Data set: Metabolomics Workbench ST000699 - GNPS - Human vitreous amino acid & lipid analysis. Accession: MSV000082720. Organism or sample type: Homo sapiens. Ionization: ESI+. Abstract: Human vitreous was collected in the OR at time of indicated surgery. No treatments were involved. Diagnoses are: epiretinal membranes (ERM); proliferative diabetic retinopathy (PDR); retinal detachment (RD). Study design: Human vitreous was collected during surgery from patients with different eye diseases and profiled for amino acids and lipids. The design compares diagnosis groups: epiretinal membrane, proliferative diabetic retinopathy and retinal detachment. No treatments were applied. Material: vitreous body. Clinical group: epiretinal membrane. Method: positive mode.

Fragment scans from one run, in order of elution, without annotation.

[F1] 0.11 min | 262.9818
82.997   57; 83.001   21; 98.976   55; 100.975   32
101.011   209; 101.972   59; 102.968   36; 104.993   450
119.020   21; 143.020   206; 143.054   141; 144.032   28
161.026   55; 161.064   40; 162.004   35; 180.977   161
203.038   67; 203.075   151; 203.111   81; 203.117   22
218.882   23; 262.980   999

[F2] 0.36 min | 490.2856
87.038   24; 89.055   73; 103.033   89; 127.101   22
133.073   22; 133.080   78; 177.104   52; 235.104   40
256.806   67; 327.232   94; 328.236   316; 329.242   252
455.236   41; 473.121   42; 473.235   999

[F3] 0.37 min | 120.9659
53.005   144; 61.039   174; 61.064   999; 61.072   165
79.074   93; 79.989   201; 120.962   812

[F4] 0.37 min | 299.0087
96.924   23; 98.919   48; 104.993   21; 116.891   20
130.938   25; 135.002   999; 187.001   99; 217.007   68
217.081   32; 238.878   33; 238.937   24; 271.141   26
299.008   418

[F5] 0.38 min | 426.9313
98.919   352; 104.994   163; 112.895   227; 114.891   114
120.965   112; 164.992   47; 180.979   57; 202.969   130
204.971   77; 260.927   59; 262.925   999; 262.980   429
268.833   68; 270.833   122; 276.901   55; 284.969   308
292.878   89; 344.922   52; 344.984   782; 366.896   72
366.978   162; 426.930   548

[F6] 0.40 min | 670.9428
136.940   117; 202.968   112; 260.927   361; 268.999   169
276.900   107; 284.971   285; 292.877   240; 294.873   195
310.863   95; 332.909   91; 342.924   133; 392.914   114
408.954   145; 424.932   369; 448.982   152; 474.849   177
490.971   111; 506.933   523; 514.840   154; 588.813   191
588.943   191; 670.941   999

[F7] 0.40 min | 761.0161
268.996   731; 276.901   440; 292.872   593; 294.874   204
300.946   248; 318.920   212; 335.161   217; 351.115   222
433.001   631; 440.903   360; 464.938   213; 480.922   246
498.879   461; 514.843   517; 515.005   684; 580.898   999
596.841   223; 596.887   387; 597.014   813; 662.909   425
679.012   344; 761.014   946

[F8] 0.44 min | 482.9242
136.942   443; 138.940   419; 144.921   87; 160.899   695
176.875   262; 218.944   279; 220.939   280; 221.031   108
236.914   398; 236.932   112; 302.919   158; 302.944   459
316.918   97; 318.916   999; 319.091   260; 324.905   613
340.885   369; 400.921   145; 422.877   243; 422.899   75
482.921   371; 482.931   220

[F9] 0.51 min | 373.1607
105.074   16; 114.113   50; 147.121   57; 271.932   52
271.951   52; 313.083   83; 373.166   999

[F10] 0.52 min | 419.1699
96.921   58; 105.071   91; 106.076   122; 119.052   108
147.080   72; 202.063   28; 283.122   33; 314.913   35
336.909   36; 359.096   113; 388.169   117; 402.189   79
402.208   40; 419.173   999

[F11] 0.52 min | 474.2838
59.063   347; 60.066   24; 88.079   49; 88.114   999
119.086   47; 219.180   21; 327.251   21; 341.271   21
387.166   23; 415.220   29; 439.218   39; 472.738   36

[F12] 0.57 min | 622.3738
105.073   199; 119.086   134; 135.083   36; 208.138   147
208.166   59; 219.173   999; 219.194   121; 267.127   67
387.177   849; 404.211   861; 415.202   416; 415.229   42
432.226   403; 432.247   124; 437.202   512; 607.128   151

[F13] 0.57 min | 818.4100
119.086   107; 135.080   28; 267.123   20; 281.138   52
387.180   251; 404.206   150; 415.212   999; 432.238   493
818.409   200

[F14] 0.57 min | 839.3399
425.136   258; 453.167   999; 839.330   140

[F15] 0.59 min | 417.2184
91.057   26; 117.073   23; 119.086   857; 120.090   543
121.093   149; 134.071   19; 135.082   39; 136.085   22
137.085   20; 283.145   19; 399.207   22; 417.218   999

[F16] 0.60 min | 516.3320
60.084   19; 102.129   884; 127.112   43; 155.144   25
327.254   330; 355.284   574; 516.330   999

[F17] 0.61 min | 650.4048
119.087   227; 135.082   97; 147.064   20; 219.175   822
235.186   43; 236.140   26; 236.207   26; 281.142   109
295.116   29; 387.179   150; 415.210   947; 417.211   35
432.239   492; 437.190   118; 438.190   35; 650.404   999

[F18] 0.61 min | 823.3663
409.161   191; 437.194   999; 823.362   214

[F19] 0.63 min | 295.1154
79.057   27; 97.026   66; 105.069   115; 107.083   47
123.079   67; 133.066   999; 151.078   92; 277.094   225
277.194   25; 277.215   112; 277.225   50; 295.118   508

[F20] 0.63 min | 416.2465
91.057   21; 119.087   999; 120.090   592; 135.082   62
136.086   34; 282.142   23

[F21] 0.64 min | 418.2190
91.056   58; 107.088   63; 108.091   17; 118.073   35
119.086   696; 120.089   602; 121.093   189; 133.066   63
135.082   71; 136.088   37; 137.091   37; 159.117   20
229.149   24; 229.181   24; 249.115   17; 257.222   34
284.149   18; 383.320   186; 401.198   149; 401.222   53
418.220   999

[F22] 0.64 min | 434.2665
107.087   41; 108.090   23; 119.087   512; 120.090   331
121.094   89; 129.056   20; 135.082   200; 136.085   142
137.088   54; 281.138   27; 282.143   56; 283.145   79
399.209   29; 416.215   42; 417.219   999

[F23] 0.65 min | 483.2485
69.048   282; 119.087   106; 133.081   13; 135.080   20
135.087   20; 281.144   29; 415.212   250; 483.247   999

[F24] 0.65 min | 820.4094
119.087   198; 120.090   69; 281.140   94; 387.187   88
387.204   85; 388.184   174; 389.179   109; 389.195   44
404.214   126; 405.200   90; 405.220   66; 406.278   27
415.212   698; 416.215   999; 417.218   645; 432.239   325
433.209   28; 433.243   384; 434.238   203; 434.256   129
438.188   56; 820.411   338

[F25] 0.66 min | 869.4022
453.168   416; 454.170   606; 455.169   999

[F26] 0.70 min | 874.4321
119.087   174; 135.081   30; 281.138   74; 309.134   21
415.210   999; 432.238   418; 443.204   993; 459.166   29
459.247   67; 460.177   36; 460.232   465; 460.265   924
874.429   383

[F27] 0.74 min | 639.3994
119.086   37; 225.156   26; 225.197   999; 415.214   68
437.205   42; 453.161   44; 493.149   46; 535.159   244
639.399   329

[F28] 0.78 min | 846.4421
119.087   101; 135.082   30; 281.140   74; 415.212   999
432.239   276; 846.441   97

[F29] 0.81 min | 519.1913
119.087   29; 416.211   40; 437.191   999; 459.178   184
502.287   40; 519.193   162

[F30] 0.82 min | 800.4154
119.087   98; 135.082   26; 281.138   61; 313.121   120
369.184   554; 386.209   256; 415.212   999; 432.237   245
800.413   173

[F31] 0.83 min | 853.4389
437.194   674; 438.199   999; 439.201   641

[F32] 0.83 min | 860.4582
119.087   78; 133.101   37; 135.081   21; 281.138   35
295.156   21; 415.212   230; 429.228   999; 432.234   51
445.250   32; 446.254   719; 860.453   185

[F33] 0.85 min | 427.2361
59.064   674; 283.174   15; 369.176   34; 427.235   999

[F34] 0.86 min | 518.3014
119.087   499; 133.067   21; 135.082   162; 165.076   30
281.138   126; 295.116   44; 297.134   69; 328.261   38
329.260   27; 355.282   33; 356.285   46; 357.232   38
357.289   59; 415.212   999; 501.284   648

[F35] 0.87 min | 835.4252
419.184   21; 420.184   47; 421.214   999; 437.192   553
439.233   22

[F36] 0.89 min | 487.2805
59.063   127; 73.077   11; 88.114   89; 89.115   20
102.130   13; 119.084   34; 120.085   9; 343.140   23
399.214   12; 427.210   9; 427.243   29; 429.146   9
470.223   13; 470.336   13; 487.285   999

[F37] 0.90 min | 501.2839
59.064   999; 69.048   61; 88.116   91; 88.125   51
89.116   69; 102.126   147; 103.133   56; 117.109   197
119.088   305; 133.065   105; 135.080   127; 147.067   44
297.129   126; 415.200   198; 415.218   173; 419.183   709
419.214   62; 441.108   102; 441.124   485; 484.229   120

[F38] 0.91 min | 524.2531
331.131   134; 339.039   23; 377.090   53; 387.193   79
395.101   199; 433.154   74; 451.165   999; 507.226   59
524.256   108

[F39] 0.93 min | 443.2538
59.063   608; 59.087   51; 100.114   15; 119.087   95
338.999   54; 357.014   125; 360.957   42; 380.929   14
382.191   29; 382.951   14; 400.967   15; 443.256   999

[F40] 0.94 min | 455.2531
59.063   311; 155.069   14; 163.129   6; 214.957   18
274.176   11; 288.945   11; 355.225   6; 372.939   10
438.312   28; 438.337   21; 455.255   999

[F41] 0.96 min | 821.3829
407.185   857; 423.216   23; 437.195   999; 453.164   23
479.238   245; 821.387   419

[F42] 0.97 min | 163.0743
51.027   39; 53.041   41; 77.040   528; 91.058   41
102.973   43; 105.034   999; 135.088   99; 163.076   787

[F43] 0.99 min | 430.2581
69.033   20; 88.114   999; 115.076   630; 119.084   80
120.087   53; 133.065   338; 133.103   56; 156.995   41
199.119   91; 263.124   53; 279.120   140; 279.140   54
313.138   100; 395.189   145; 413.194   305; 413.206   58
413.232   581; 413.324   33; 430.263   541

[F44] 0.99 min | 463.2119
59.062   259; 119.078   13; 334.104   33; 342.024   11
403.153   48; 403.203   12; 422.172   97; 422.191   290
463.214   999

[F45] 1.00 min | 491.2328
59.062   229; 119.085   26; 330.265   23; 342.859   23
366.951   36; 368.878   96; 474.232   27; 491.234   999

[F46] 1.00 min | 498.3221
100.114   62; 102.129   583; 133.090   72; 283.175   157
372.977   30; 425.108   257; 438.152   33; 438.184   98
481.160   103; 481.370   103; 481.388   103; 498.328   999

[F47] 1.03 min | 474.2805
59.062   70; 83.050   31; 111.044   106; 119.086   999
129.056   58; 133.065   110; 133.101   38; 135.081   132
159.117   28; 161.132   255; 173.095   23; 177.127   62
181.103   42; 199.112   55; 261.113   489; 263.128   546
305.175   73; 323.185   35; 397.203   119; 439.248   917
457.260   500; 474.276   619

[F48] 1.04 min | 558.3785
59.066   18; 60.080   12; 88.113   19; 102.129   415
109.071   15; 119.081   10; 119.091   10; 123.122   11
327.254   34; 355.283   27; 369.272   27; 369.300   18
383.312   93; 397.292   19; 415.218   39; 415.267   48
438.182   30; 440.284   20; 498.205   85; 541.283   33
558.372   999

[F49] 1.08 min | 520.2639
217.100   99; 315.141   30; 353.197   20; 447.165   106
503.232   999; 520.264   110

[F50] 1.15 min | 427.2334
59.062   439; 133.063   25; 160.119   56; 187.111   90
322.913   118; 344.989   204; 427.239   999

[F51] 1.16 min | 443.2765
55.054   10; 59.063   20; 88.115   120; 89.058   85
89.066   48; 119.090   105; 119.096   42; 145.121   209
188.889   53; 199.078   72; 272.063   106; 299.158   44
299.180   89; 301.140   238; 339.008   213; 398.189   102
398.219   102; 443.272   999

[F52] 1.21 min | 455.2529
59.063   999; 119.085   173; 263.125   43; 335.146   43
455.250   967

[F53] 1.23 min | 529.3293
59.063   99; 88.112   15; 89.062   21; 89.116   10
133.086   9; 399.286   22; 409.173   6; 424.887   11
426.211   17; 436.779   6; 469.169   36; 494.391   20
512.413   12; 529.325   999

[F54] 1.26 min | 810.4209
263.131   57; 397.201   999; 414.230   52; 793.519   28
810.420   105

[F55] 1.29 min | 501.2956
59.063   320; 102.128   108; 103.131   34; 119.084   13
248.908   8; 309.166   9; 338.968   9; 380.949   14
392.998   10; 396.874   14; 416.204   9; 416.230   10
417.079   12; 419.178   83; 419.201   20; 440.959   14
441.094   8; 456.977   8; 484.278   15; 499.699   14
501.296   999

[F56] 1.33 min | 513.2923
59.063   188; 364.979   10; 390.899   144; 392.952   32
410.924   11; 453.156   388; 453.191   93; 454.156   19
471.157   24; 496.399   61; 513.297   999

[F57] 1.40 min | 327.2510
57.074   68; 98.975   42; 127.110   88; 146.918   69
190.174   59; 215.027   31; 220.886   42; 233.034   87
251.048   68; 267.167   927; 285.176   373; 309.272   100
327.251   999

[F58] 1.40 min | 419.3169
71.090   56; 89.061   339; 133.085   515; 149.024   109
175.098   59; 177.110   312; 192.939   93; 221.137   100
260.957   72; 318.200   950; 326.713   744; 332.963   163
371.221   129; 384.330   131; 419.318   999

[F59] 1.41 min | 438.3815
85.101   44; 89.061   167; 133.088   265; 149.018   43
177.105   31; 227.198   464; 239.147   773; 256.957   114
421.302   170; 421.352   999; 436.804   99; 438.377   852

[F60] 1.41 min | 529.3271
59.063   259; 383.134   54; 409.141   42; 409.167   14
409.245   56; 427.172   14; 427.190   64; 467.145   15
469.137   45; 469.168   157; 529.330   999

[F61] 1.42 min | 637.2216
59.062   140; 266.978   44; 456.950   58; 489.116   60
532.849   38; 535.152   82; 577.178   52; 593.194   13
637.217   999

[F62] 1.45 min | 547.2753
59.063   113; 89.062   42; 119.084   127; 133.074   41
229.079   30; 265.158   42; 291.238   44; 292.234   67
336.250   48; 383.140   185; 401.158   220; 403.237   52
425.143   154; 427.137   54; 443.167   41; 465.227   56
486.334   29; 487.159   29; 529.370   135; 530.370   381
545.540   61; 547.272   999

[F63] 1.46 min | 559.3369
59.063   136; 88.117   60; 213.163   20; 223.057   62
271.205   45; 279.123   115; 335.166   71; 353.187   43
430.081   55; 458.126   29; 486.146   176; 542.205   999
559.341   568
